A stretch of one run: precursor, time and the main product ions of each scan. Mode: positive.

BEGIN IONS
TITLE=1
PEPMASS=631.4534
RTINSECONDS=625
563.460 100
564.465 36
565.469 17
629.476 10
137.133 10
531.368 9
473.406 9
299.060 8
184.955 8
123.042 7
END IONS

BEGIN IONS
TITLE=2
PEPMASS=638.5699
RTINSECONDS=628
517.461 100
518.457 40
191.108 34
519.474 19
636.484 14
247.172 12
635.482 10
149.096 8
181.125 7
210.126 7
END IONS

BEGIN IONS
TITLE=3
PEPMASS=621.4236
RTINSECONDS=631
540.008 100
558.018 42
477.993 40
393.967 37
455.986 32
413.980 24
415.968 22
331.954 21
475.997 21
125.993 15
END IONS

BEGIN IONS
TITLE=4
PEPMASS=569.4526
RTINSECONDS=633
569.454 100
312.326 6
311.315 6
283.280 5
284.275 4
255.018 4
310.317 4
219.047 4
246.094 4
98.064 4
END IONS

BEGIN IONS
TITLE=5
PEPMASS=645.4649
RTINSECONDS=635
577.480 100
578.479 34
579.485 15
645.467 4
225.069 4
123.088 4
578.435 4
123.118 3
313.088 3
191.063 3
END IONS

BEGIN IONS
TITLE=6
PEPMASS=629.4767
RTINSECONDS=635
629.474 100
539.437 26
540.445 9
355.068 7
585.503 7
285.007 7
485.359 7
325.154 6
586.487 6
373.266 5
END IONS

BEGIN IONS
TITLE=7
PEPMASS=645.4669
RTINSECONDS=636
577.476 100
578.482 59
579.483 11
301.206 9
317.187 8
281.147 7
132.989 7
367.172 7
165.058 7
643.523 6
END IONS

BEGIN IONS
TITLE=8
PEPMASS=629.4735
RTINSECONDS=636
629.477 100
539.442 19
585.454 9
586.488 9
559.510 8
267.131 7
283.113 6
485.348 6
195.103 6
299.061 6
END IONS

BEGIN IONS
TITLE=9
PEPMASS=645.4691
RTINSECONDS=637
577.477 100
578.483 41
579.480 22
577.391 6
123.039 4
555.418 4
237.106 4
299.222 4
578.379 4
333.282 4
END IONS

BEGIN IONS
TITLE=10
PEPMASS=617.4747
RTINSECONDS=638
617.474 100
615.493 19
614.481 13
613.467 2
209.079 2
475.326 2
300.258 2
560.528 2
247.139 2
219.128 2
END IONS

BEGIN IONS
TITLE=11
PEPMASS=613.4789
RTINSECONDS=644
613.480 100
361.196 3
299.257 2
313.276 2
611.462 1
311.324 1
286.008 1
236.095 1
287.155 1
307.147 1
END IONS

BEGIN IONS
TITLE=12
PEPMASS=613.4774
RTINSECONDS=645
613.479 100
361.196 3
585.448 1
527.361 1
362.199 1
245.118 1
363.209 1
455.381 1
519.465 1
END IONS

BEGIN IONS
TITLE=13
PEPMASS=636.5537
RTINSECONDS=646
517.458 100
518.462 40
577.476 29
237.113 19
293.212 18
191.105 18
205.161 16
237.150 13
209.115 13
265.131 11
END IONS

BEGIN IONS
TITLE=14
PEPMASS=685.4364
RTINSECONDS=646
685.438 100
517.453 7
683.374 5
195.102 4
614.483 4
615.490 4
186.999 4
239.095 4
123.044 3
209.088 3
END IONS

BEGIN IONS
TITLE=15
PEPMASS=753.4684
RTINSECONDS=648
198.973 100
753.460 55
176.993 9
216.986 9
538.493 9
411.198 8
267.116 7
261.147 7
497.207 7
393.112 6
END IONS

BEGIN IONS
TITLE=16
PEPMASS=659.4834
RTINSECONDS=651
591.500 100
336.203 55
657.486 28
592.504 22
195.010 21
353.146 15
233.073 13
537.483 13
224.086 13
633.439 13
END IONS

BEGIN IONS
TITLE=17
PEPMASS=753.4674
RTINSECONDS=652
198.974 100
753.468 64
577.480 8
124.944 8
423.196 7
497.240 6
191.071 6
401.200 6
309.166 6
685.439 6
END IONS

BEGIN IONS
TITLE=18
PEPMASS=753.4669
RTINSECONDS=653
198.975 100
753.466 66
216.987 14
538.497 14
537.479 9
685.429 7
168.854 7
475.230 7
200.983 7
489.246 6
END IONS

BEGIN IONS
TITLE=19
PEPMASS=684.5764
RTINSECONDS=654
183.065 100
453.366 42
137.057 23
463.372 20
155.033 18
226.950 17
197.074 16
454.374 16
219.186 15
257.138 14
END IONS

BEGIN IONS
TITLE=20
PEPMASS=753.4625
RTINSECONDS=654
198.973 100
753.463 42
216.979 12
475.245 10
537.466 8
123.043 8
538.495 7
158.972 7
565.501 6
411.243 6
END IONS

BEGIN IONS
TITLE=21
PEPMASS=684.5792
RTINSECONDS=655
183.066 100
453.350 48
127.042 36
226.957 36
181.083 33
593.498 28
198.971 25
615.467 24
109.033 23
146.002 21
END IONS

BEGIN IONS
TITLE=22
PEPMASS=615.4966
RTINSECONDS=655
615.497 100
613.474 15
457.361 8
472.394 5
355.122 5
361.153 5
337.124 5
215.034 5
256.051 5
138.087 4
END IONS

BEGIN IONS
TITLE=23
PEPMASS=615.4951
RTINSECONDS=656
615.495 100
613.473 8
457.357 7
472.378 3
283.273 2
138.062 2
193.053 2
351.172 2
192.079 2
224.064 2
END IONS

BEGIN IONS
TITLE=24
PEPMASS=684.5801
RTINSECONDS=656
615.508 100
616.494 80
183.063 52
214.982 39
237.112 34
158.967 34
367.113 31
332.219 30
142.952 29
477.203 26
END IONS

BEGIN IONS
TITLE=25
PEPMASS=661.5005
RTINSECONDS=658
661.499 100
659.521 99
591.491 29
545.413 17
592.499 9
319.184 7
546.433 5
631.489 4
593.496 4
407.237 3
END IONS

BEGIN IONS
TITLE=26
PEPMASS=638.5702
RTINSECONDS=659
221.118 100
193.120 82
239.129 46
249.185 26
519.470 24
179.104 22
267.192 17
277.182 17
165.056 14
520.489 14
END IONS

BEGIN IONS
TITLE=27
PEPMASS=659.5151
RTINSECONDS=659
659.519 100
591.493 46
545.415 27
592.496 21
546.412 10
593.496 6
299.256 6
631.490 4
517.374 4
557.409 3
END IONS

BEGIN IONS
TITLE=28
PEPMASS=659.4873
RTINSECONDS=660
591.498 100
592.497 42
545.420 9
299.251 6
546.416 5
593.508 5
591.414 5
517.382 4
605.474 4
657.499 3
END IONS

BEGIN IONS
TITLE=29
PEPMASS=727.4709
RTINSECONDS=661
685.436 100
195.005 85
591.496 84
686.449 33
592.498 28
198.973 22
537.490 19
299.257 12
591.434 11
687.428 9
END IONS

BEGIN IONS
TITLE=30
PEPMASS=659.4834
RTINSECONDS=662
591.494 100
592.493 30
593.500 6
657.516 4
545.421 3
335.257 3
151.001 3
359.177 3
454.353 3
235.118 3
END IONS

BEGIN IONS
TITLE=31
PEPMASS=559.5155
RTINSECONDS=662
559.517 100
283.269 15
169.089 10
156.992 8
309.134 8
256.265 8
207.137 8
393.211 7
187.112 7
193.983 7
END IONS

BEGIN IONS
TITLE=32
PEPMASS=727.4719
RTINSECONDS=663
195.004 100
685.445 78
591.500 50
686.433 45
198.974 29
592.499 28
537.485 27
687.440 19
725.422 16
216.979 15
END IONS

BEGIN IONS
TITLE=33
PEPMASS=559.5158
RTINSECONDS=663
559.515 100
197.076 10
353.961 9
179.065 9
239.095 7
369.156 7
557.471 7
223.097 6
123.082 6
193.084 6
END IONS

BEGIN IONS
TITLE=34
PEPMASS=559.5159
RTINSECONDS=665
559.522 100
198.097 10
139.082 9
557.445 9
193.076 8
109.078 7
113.063 7
245.150 7
253.103 7
155.024 6
END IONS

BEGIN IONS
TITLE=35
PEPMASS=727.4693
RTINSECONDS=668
591.498 100
195.004 74
685.437 53
686.443 37
198.975 25
592.498 18
158.966 12
193.087 11
593.491 8
687.449 8
END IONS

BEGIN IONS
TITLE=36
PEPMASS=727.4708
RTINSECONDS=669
685.435 100
195.004 85
591.493 61
592.496 43
686.443 41
198.977 30
687.448 23
537.487 17
158.963 13
725.436 13
END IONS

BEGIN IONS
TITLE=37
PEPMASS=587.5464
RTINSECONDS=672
284.294 100
587.546 82
285.301 16
284.251 9
162.997 8
245.154 8
585.513 7
210.089 7
148.938 6
225.071 6
END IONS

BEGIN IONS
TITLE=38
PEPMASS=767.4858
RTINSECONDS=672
198.974 100
767.488 19
198.943 12
301.210 9
437.191 9
104.992 8
200.974 8
216.994 8
489.250 8
253.114 7
END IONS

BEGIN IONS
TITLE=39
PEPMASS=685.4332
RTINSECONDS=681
685.435 100
123.049 5
197.079 4
235.093 4
381.160 4
615.497 4
683.358 4
209.079 4
249.072 4
123.120 3
END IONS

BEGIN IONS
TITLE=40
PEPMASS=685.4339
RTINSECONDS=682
685.436 100
263.154 5
363.034 5
307.107 4
108.032 4
683.322 3
324.144 3
353.197 3
253.096 3
209.073 3
END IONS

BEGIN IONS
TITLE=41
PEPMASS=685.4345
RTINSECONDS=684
685.435 100
135.000 5
320.217 4
120.955 4
235.100 4
386.020 4
425.282 4
683.619 4
560.350 4
279.128 4
END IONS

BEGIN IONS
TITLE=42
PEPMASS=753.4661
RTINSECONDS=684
198.974 100
753.466 78
216.988 17
287.201 9
475.238 7
409.185 7
175.036 6
497.216 6
176.995 6
123.125 6
END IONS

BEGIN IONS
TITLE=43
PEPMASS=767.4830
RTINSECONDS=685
198.974 100
123.046 10
551.498 9
749.470 8
765.461 8
511.234 8
272.906 7
137.106 7
226.953 7
216.987 6
END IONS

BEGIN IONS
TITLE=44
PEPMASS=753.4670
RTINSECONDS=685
753.468 100
198.975 92
711.384 21
301.210 18
216.986 15
709.377 15
537.483 11
710.405 10
497.229 9
489.259 8
END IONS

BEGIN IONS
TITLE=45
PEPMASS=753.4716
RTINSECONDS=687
198.976 100
709.383 97
711.385 85
710.381 79
753.470 56
712.386 25
216.983 20
711.317 19
475.243 11
713.388 9
END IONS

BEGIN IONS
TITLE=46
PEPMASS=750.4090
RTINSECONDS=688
709.384 100
711.380 52
710.384 46
712.380 14
198.974 6
195.003 3
713.387 3
710.299 2
END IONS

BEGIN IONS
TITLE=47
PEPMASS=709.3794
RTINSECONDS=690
709.384 100
607.388 31
551.326 22
495.257 18
496.267 13
663.471 8
437.191 7
221.081 7
281.119 6
695.348 6
END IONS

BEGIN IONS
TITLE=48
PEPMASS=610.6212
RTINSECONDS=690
310.308 100
282.278 89
299.303 38
327.330 25
309.324 24
281.295 22
283.280 21
311.313 15
565.563 13
328.342 12
END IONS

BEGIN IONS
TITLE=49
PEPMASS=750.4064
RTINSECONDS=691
709.380 100
711.380 50
710.384 45
712.382 15
693.349 3
713.382 2
END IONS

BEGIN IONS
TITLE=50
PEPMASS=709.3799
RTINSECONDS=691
709.378 100
607.385 21
495.266 19
693.342 16
551.322 13
695.342 11
289.096 7
537.500 7
287.158 7
263.166 6
END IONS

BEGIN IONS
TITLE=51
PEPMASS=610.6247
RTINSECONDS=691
282.279 100
310.308 67
299.303 36
309.327 23
283.282 22
327.338 21
311.311 20
281.293 14
565.574 8
310.267 6
END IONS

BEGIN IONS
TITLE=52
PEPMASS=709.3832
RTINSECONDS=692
709.377 100
551.326 17
495.259 16
177.088 13
607.392 13
693.359 10
174.995 9
664.426 9
664.462 8
664.399 8
END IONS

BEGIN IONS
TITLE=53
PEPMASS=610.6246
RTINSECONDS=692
282.278 100
310.307 91
299.301 42
327.335 32
281.294 27
309.325 20
283.282 20
311.313 13
312.321 11
328.322 9
END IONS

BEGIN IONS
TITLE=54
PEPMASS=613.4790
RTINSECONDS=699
613.477 100
282.281 16
310.307 6
281.285 5
283.276 5
311.308 4
327.343 4
265.105 4
361.202 4
197.081 3
END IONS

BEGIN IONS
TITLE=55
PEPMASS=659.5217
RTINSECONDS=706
659.520 100
573.406 24
574.416 12
631.493 11
123.046 8
527.381 5
557.472 5
575.422 4
632.496 4
614.498 4
END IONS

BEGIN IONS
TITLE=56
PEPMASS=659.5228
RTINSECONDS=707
659.525 100
573.411 39
574.422 13
631.489 8
613.489 7
226.953 6
614.486 5
575.415 3
539.440 2
111.096 2
END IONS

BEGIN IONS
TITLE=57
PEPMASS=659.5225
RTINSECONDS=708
659.520 100
573.410 39
574.419 10
631.493 8
575.423 4
632.489 4
585.481 3
195.010 3
641.519 3
613.492 2
END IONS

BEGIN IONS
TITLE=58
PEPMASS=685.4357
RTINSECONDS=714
685.438 100
236.985 6
370.983 5
683.604 5
498.221 5
106.976 5
400.962 5
176.078 5
275.085 5
399.199 5
END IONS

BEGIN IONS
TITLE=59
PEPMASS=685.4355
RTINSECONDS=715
685.439 100
619.525 15
137.061 7
587.452 7
148.010 6
309.145 6
620.536 6
290.958 6
176.064 5
193.094 5
END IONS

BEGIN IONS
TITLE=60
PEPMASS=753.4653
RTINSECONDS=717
198.974 100
753.465 57
709.383 42
711.380 37
710.390 35
216.983 23
619.528 11
712.381 9
537.493 8
475.241 8
END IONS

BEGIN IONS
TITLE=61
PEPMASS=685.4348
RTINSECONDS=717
685.430 100
619.521 40
620.522 11
295.147 7
107.972 7
223.094 7
198.976 6
156.948 6
339.146 6
683.362 6
END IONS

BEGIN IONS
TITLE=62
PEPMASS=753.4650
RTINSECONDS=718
198.975 100
753.468 60
709.388 24
711.375 19
710.374 13
619.526 13
537.496 11
301.206 9
712.381 8
226.953 7
END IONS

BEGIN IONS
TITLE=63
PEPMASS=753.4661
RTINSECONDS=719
198.974 100
753.468 47
711.372 24
709.381 23
619.526 17
216.992 11
712.392 11
710.381 10
497.226 6
158.964 6
END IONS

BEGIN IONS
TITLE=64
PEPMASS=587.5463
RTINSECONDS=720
587.546 100
284.291 51
285.297 14
256.257 8
162.049 5
315.185 5
181.089 5
158.963 5
287.102 5
148.961 4
END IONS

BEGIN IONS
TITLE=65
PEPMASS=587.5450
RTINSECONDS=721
587.546 100
284.295 54
286.299 9
558.008 7
225.071 7
385.178 6
133.994 6
181.077 6
153.057 6
261.097 5
END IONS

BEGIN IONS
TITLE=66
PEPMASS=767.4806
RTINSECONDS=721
198.973 100
767.476 70
216.982 13
551.501 10
172.122 9
263.160 9
497.216 7
176.985 7
184.958 7
489.248 6
END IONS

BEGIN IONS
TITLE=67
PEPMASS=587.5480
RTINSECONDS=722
284.293 100
587.549 99
285.294 10
328.319 10
585.292 10
585.478 9
293.920 8
184.894 7
213.006 7
235.136 7
END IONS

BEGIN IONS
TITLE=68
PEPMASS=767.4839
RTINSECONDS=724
198.974 100
767.476 68
216.987 19
214.952 9
158.974 8
693.439 8
193.081 7
489.243 7
201.125 7
226.948 7
END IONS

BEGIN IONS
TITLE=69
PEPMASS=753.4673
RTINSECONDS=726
198.975 100
753.469 73
711.387 9
301.209 8
709.381 8
475.244 8
216.985 7
710.387 6
537.488 6
565.521 5
END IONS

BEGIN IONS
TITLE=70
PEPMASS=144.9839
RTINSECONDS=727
121.968 100
123.967 54
131.964 21
122.973 8
117.058 6
115.968 5
131.940 5
END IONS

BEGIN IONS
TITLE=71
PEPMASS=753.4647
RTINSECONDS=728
198.975 100
753.467 64
216.984 15
709.379 15
711.382 13
710.388 9
537.496 7
712.379 6
489.255 6
475.248 5
END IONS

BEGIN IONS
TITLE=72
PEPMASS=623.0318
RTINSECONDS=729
623.030 100
540.004 87
477.988 54
475.993 29
393.964 27
558.019 27
455.984 24
415.974 17
287.947 13
351.960 13
END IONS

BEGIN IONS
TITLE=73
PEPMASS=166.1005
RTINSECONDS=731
124.089 100
125.093 26
164.142 14
148.087 9
138.123 8
147.091 8
123.092 7
110.089 7
125.069 6
134.089 6
END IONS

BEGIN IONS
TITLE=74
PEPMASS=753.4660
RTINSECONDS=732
198.974 100
753.463 55
216.987 15
709.383 11
711.373 9
475.248 5
497.228 4
226.953 4
199.980 4
158.968 4
END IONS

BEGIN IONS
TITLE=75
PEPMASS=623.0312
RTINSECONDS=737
623.032 100
540.006 99
477.987 40
558.015 36
393.969 34
455.989 21
475.996 19
415.968 18
541.010 14
413.975 14
END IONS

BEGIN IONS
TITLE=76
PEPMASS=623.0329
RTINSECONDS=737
540.003 100
623.032 83
477.988 31
558.018 26
393.970 22
475.990 18
455.986 17
331.952 14
415.974 12
413.973 10
END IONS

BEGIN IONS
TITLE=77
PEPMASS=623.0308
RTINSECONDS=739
540.006 100
623.030 99
477.987 38
393.970 27
558.014 24
475.993 23
455.987 19
413.974 16
415.971 11
541.011 10
END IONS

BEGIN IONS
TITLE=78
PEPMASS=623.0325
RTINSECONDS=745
540.006 100
623.033 77
477.989 37
558.014 36
475.994 23
455.987 22
393.969 21
413.976 15
415.972 14
541.011 13
END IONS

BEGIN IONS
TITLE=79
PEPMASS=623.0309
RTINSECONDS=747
540.005 100
623.031 83
477.987 40
558.016 30
393.968 28
475.991 24
455.985 20
415.970 16
413.975 15
331.952 13
END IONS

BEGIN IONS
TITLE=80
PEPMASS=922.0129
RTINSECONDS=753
922.015 100
622.034 9
181.050 5
266.911 4
723.995 4
136.957 4
731.154 4
426.089 4
304.055 3
623.020 3
END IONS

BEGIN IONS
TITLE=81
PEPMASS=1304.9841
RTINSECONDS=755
701.963 100
703.961 50
683.954 35
681.952 18
702.968 16
711.967 13
685.946 13
582.021 10
602.024 8
684.960 5
END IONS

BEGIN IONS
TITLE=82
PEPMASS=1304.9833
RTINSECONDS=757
701.963 100
703.957 40
683.952 34
702.969 13
685.951 13
711.959 11
681.954 10
582.014 10
713.955 8
602.025 6
END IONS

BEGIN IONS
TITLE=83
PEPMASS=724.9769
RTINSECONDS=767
701.962 100
703.960 40
683.951 31
602.023 19
702.948 17
704.975 17
711.966 15
685.943 15
622.034 12
266.910 12
END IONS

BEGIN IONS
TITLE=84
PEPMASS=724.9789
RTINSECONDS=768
701.958 100
683.951 28
622.024 25
681.959 23
703.944 20
702.950 12
711.949 11
582.022 9
541.010 9
638.957 8
END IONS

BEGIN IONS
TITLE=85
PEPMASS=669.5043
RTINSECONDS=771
622.030 100
623.035 18
602.028 15
540.001 5
280.867 4
528.382 4
624.040 3
133.022 3
621.951 3
606.717 3
END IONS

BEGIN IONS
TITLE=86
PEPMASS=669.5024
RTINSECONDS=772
622.030 100
540.007 23
623.041 19
602.025 12
624.043 5
519.993 4
603.030 4
582.024 4
363.824 3
234.983 3
END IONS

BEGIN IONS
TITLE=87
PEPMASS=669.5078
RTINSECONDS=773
622.029 100
623.027 17
602.014 14
539.997 8
582.015 6
624.051 5
621.949 5
541.008 4
238.905 3
394.960 3
END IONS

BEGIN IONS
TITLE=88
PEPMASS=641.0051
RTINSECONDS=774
602.026 100
622.041 47
641.000 36
265.186 25
253.888 25
603.013 23
601.968 22
540.007 22
462.757 21
373.078 19
END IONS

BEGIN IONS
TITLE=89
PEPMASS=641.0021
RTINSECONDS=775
602.022 100
622.022 30
603.014 21
582.020 16
578.627 14
440.846 12
432.726 12
451.864 12
331.222 11
479.998 11
END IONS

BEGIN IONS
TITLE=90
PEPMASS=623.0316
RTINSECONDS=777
540.005 100
623.032 83
477.987 37
558.016 30
475.991 25
393.968 24
455.986 21
413.975 15
415.970 14
331.951 13
END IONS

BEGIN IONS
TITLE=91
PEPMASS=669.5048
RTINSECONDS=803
622.025 100
602.026 21
623.026 16
477.985 13
540.010 9
617.877 6
269.928 5
558.017 5
163.081 5
620.968 5
END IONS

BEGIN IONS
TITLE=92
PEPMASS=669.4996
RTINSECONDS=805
622.033 100
540.010 20
624.037 17
602.030 16
623.033 12
582.034 11
518.004 9
649.984 9
612.246 8
477.997 7
END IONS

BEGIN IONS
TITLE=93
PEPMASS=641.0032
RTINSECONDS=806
602.024 100
455.990 7
356.948 7
349.015 7
449.233 6
621.961 6
520.165 6
END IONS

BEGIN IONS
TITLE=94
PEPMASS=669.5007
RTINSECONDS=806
622.026 100
602.023 27
623.018 19
539.997 13
641.019 8
416.974 8
284.945 6
462.981 6
370.834 5
624.037 5
END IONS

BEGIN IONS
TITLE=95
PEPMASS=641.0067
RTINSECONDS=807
602.020 100
603.014 14
582.014 13
641.007 13
601.920 7
583.048 7
435.991 7
454.980 7
509.764 6
637.990 6
END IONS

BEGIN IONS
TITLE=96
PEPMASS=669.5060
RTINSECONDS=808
622.031 100
623.021 25
602.018 25
477.982 15
539.993 14
350.825 7
558.014 7
621.933 7
332.203 6
603.013 6
END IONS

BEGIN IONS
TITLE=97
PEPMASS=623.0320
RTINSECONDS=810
540.005 100
623.031 90
477.988 38
558.017 33
393.969 22
475.993 22
455.986 18
413.976 14
331.952 14
415.972 12
END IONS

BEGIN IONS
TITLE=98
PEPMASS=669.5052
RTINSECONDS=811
622.027 100
602.020 31
623.030 18
558.013 12
539.997 10
477.991 6
249.018 6
518.002 6
330.937 5
640.984 5
END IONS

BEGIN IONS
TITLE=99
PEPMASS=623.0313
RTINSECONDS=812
540.005 100
623.031 91
477.988 43
558.017 32
393.969 27
475.993 23
455.985 20
415.971 15
413.975 14
331.953 12
END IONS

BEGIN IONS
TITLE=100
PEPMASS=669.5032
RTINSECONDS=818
622.030 100
540.008 26
623.023 20
602.014 16
557.995 8
519.996 7
373.987 7
404.719 6
599.972 6
415.219 6
END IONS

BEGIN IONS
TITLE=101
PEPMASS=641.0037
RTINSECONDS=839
602.022 100
603.029 19
582.015 15
622.021 11
455.991 9
540.001 8
601.937 8
539.957 7
175.038 7
292.014 7
END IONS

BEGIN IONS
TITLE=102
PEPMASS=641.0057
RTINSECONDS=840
602.021 100
641.000 19
603.023 17
393.969 14
562.009 9
288.945 9
290.975 9
601.943 9
391.246 8
561.007 8
END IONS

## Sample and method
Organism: Bacillus subtilis
Mass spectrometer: maXis
Study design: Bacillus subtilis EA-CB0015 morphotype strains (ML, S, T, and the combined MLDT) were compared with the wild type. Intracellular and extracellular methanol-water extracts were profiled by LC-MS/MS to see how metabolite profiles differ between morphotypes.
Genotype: morphotype S
Strain: EA-CB0015
Title: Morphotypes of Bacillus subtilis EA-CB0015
